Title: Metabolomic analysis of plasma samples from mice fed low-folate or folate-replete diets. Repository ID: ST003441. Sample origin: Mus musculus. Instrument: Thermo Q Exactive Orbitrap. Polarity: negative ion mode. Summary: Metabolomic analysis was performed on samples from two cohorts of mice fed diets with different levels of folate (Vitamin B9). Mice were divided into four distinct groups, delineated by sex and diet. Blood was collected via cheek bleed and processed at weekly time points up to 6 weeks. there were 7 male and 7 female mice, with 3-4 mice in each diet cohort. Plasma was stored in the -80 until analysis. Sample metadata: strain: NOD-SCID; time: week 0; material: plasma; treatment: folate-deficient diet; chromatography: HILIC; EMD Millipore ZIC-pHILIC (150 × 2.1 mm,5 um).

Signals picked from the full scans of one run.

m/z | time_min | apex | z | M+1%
493.033 | 7.42 | 4.0e4 | - | -
187.098 | 7.44 | 5.2e5 | 1 | 11
366.081 | 7.44 | 5.0e5 | 1 | 14
345.024 | 7.44 | 1.3e5 | - | -
315.073 | 7.44 | 1.1e5 | - | -
220.083 | 7.44 | 7.0e4 | - | -
134.973 | 7.44 | 4.0e4 | - | -
174.978 | 7.46 | 5.8e4 | - | -
242.104 | 7.46 | 5.3e4 | - | -
156.067 | 7.46 | 4.4e4 | - | -
326.962 | 7.48 | 1.6e5 | - | -
175.073 | 7.48 | 1.4e5 | - | -
132.067 | 7.48 | 1.2e5 | - | -
251.102 | 7.48 | 9.0e4 | - | -
290.089 | 7.48 | 4.4e4 | - | -
364.085 | 7.48 | 4.1e4 | - | -
300.040 | 7.50 | 3.5e5 | - | -
298.094 | 7.50 | 1.8e5 | 1 | 16
288.022 | 7.50 | 9.7e4 | - | -
257.115 | 7.50 | 4.9e4 | - | -
851.073 | 7.52 | 7.0e4 | - | -
119.067 | 7.52 | 5.5e4 | - | -
188.940 | 7.52 | 5.0e4 | - | -
122.976 | 7.54 | 1.7e5 | - | -
869.818 | 7.54 | 1.1e5 | - | -
192.088 | 7.54 | 7.8e4 | - | -
88.041 | 7.54 | 7.5e4 | - | -
851.406 | 7.54 | 4.9e4 | - | -
729.201 | 7.54 | 4.7e4 | - | -
277.145 | 7.54 | 4.6e4 | - | -
209.067 | 7.56 | 7.0e4 | - | -
152.003 | 7.56 | 7.0e4 | - | -
497.076 | 7.56 | 5.5e4 | - | -
361.075 | 7.56 | 5.0e4 | - | -
92.022 | 7.56 | 4.3e4 | - | -
209.091 | 7.58 | 5.0e4 | - | -
310.097 | 7.60 | 6.5e4 | - | -
869.518 | 7.60 | 5.6e4 | - | -
413.137 | 7.60 | 4.5e4 | - | -
151.061 | 7.62 | 3.0e5 | - | -
